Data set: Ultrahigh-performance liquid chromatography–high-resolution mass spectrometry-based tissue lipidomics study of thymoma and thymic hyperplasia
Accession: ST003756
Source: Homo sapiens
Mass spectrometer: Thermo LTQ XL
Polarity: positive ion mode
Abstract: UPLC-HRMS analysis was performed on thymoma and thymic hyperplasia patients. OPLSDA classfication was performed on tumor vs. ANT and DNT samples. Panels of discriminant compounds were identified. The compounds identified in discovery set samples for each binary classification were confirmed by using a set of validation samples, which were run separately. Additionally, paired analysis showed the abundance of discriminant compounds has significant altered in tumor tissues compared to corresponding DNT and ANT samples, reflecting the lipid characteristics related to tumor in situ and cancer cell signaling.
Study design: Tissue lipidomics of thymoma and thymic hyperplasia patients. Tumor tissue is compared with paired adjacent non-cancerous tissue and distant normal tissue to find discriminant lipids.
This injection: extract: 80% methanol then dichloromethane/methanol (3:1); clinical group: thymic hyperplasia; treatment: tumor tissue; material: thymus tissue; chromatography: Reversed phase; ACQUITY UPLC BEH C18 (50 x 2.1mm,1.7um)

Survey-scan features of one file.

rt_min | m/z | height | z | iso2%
5.54 | 882.599 | 1.1e5 | 1 | -
5.54 | 816.589 | 9.6e4 | 1 | 14
5.54 | 783.613 | 6.1e4 | - | -
5.54 | 171.149 | 5.0e4 | - | -
5.54 | 756.525 | 4.6e4 | - | -
5.54 | 832.628 | 3.3e4 | 1 | -
5.54 | 199.959 | 3.0e4 | - | -
5.56 | 832.615 | 4.8e4 | 1 | -
5.56 | 782.492 | 4.3e4 | - | -
5.56 | 832.553 | 4.2e4 | 1 | -
5.56 | 782.693 | 3.1e4 | - | -
5.56 | 715.574 | 2.6e4 | 1 | -
5.56 | 111.091 | 1.8e4 | - | -
5.56 | 384.357 | 1.6e4 | - | -
5.56 | 832.662 | 1.5e4 | - | -
5.57 | 174.160 | 7.4e4 | - | -
5.57 | 228.196 | 3.1e4 | - | -
5.57 | 429.468 | 1.6e4 | - | -
5.59 | 852.558 | 3.7e4 | 1 | -
5.59 | 652.448 | 2.3e4 | - | -
5.59 | 789.546 | 1.6e4 | - | -
5.59 | 884.605 | 1.6e4 | - | -
5.60 | 338.329 | 1.7e4 | - | -
5.62 | 624.417 | 3.5e4 | 1 | -
5.62 | 122.096 | 1.6e4 | - | -
5.63 | 103.123 | 3.1e4 | - | -
5.63 | 116.143 | 3.0e4 | - | -
5.63 | 783.533 | 2.7e4 | - | -
5.63 | 113.107 | 1.8e4 | - | -
5.63 | 125.107 | 1.8e4 | - | -
5.63 | 356.352 | 1.6e4 | - | -
5.63 | 780.594 | 1.5e4 | - | -
5.65 | 430.408 | 1.5e5 | - | -
5.65 | 718.538 | 7.5e4 | - | -
5.65 | 810.526 | 5.2e4 | - | -
5.65 | 238.144 | 3.4e4 | - | -
5.65 | 742.538 | 1.7e4 | 1 | -
5.66 | 738.507 | 7.8e4 | 1 | -
5.66 | 928.589 | 3.9e4 | 1 | -
5.66 | 741.562 | 2.6e4 | - | -
5.66 | 384.335 | 1.7e4 | - | -
5.68 | 756.523 | 3.4e4 | 1 | -
5.68 | 630.508 | 2.1e4 | - | -
5.68 | 443.395 | 1.8e4 | - | -
5.69 | 719.569 | 6.0e4 | 1 | -
5.69 | 791.561 | 1.8e4 | - | -
5.69 | 436.342 | 1.7e4 | - | -
5.71 | 279.159 | 5.1e4 | - | -
5.71 | 631.495 | 4.7e4 | 1 | -
5.71 | 788.542 | 3.1e4 | - | -
5.71 | 814.557 | 3.0e4 | 1 | -
5.72 | 586.438 | 8.7e4 | 1 | 6
5.72 | 782.643 | 4.0e4 | 1 | -
5.72 | 719.542 | 3.5e4 | - | -
5.72 | 756.510 | 2.6e4 | 1 | -
5.72 | 603.464 | 2.5e4 | 1 | -
5.72 | 782.687 | 1.7e4 | - | -
5.72 | 756.612 | 1.5e4 | - | -
5.74 | 822.599 | 4.0e4 | 1 | -
5.74 | 767.579 | 3.9e4 | - | -
5.74 | 757.583 | 2.4e4 | - | -
5.75 | 782.541 | 1.0e5 | - | -
5.75 | 782.613 | 7.5e4 | 1 | -
5.75 | 757.531 | 2.6e4 | - | -
5.75 | 782.668 | 1.9e4 | - | -
5.75 | 384.337 | 1.7e4 | - | -
5.75 | 189.141 | 1.5e4 | - | -
5.77 | 430.374 | 4.8e4 | - | -
5.77 | 757.522 | 1.8e4 | - | -
5.78 | 836.541 | 2.3e4 | - | -
5.78 | 501.333 | 1.8e4 | - | -
5.80 | 808.538 | 5.4e4 | - | -
5.80 | 198.083 | 4.4e4 | - | -
5.80 | 544.456 | 3.6e4 | 1 | -
5.80 | 822.525 | 1.8e4 | - | -
5.81 | 809.620 | 4.0e4 | - | -
5.81 | 842.588 | 3.9e4 | 1 | -
5.81 | 846.540 | 1.8e4 | - | -
5.81 | 811.610 | 1.8e4 | - | -
5.81 | 686.557 | 1.6e4 | - | -
5.81 | 756.636 | 1.4e4 | - | -
5.83 | 806.511 | 7.8e4 | - | -
5.83 | 783.542 | 2.9e4 | - | -
5.83 | 202.148 | 2.4e4 | - | -
5.83 | 806.710 | 2.4e4 | 1 | 83
5.83 | 809.631 | 2.3e4 | - | -
5.83 | 807.676 | 1.9e4 | - | -
5.83 | 782.468 | 1.6e4 | - | -
5.83 | 806.830 | 1.4e4 | - | -
5.84 | 807.525 | 3.3e4 | - | -
5.84 | 845.526 | 2.4e4 | - | -
5.84 | 842.606 | 2.2e4 | - | -
5.84 | 806.789 | 1.9e4 | - | -
5.84 | 809.541 | 1.8e4 | - | -
5.84 | 805.570 | 1.6e4 | - | -
5.84 | 806.346 | 1.5e4 | 1 | -
5.84 | 806.243 | 1.4e4 | 2 | -
5.86 | 806.613 | 1.3e5 | - | -
5.86 | 807.601 | 1.2e5 | - | -
5.86 | 808.558 | 1.0e5 | 1 | -
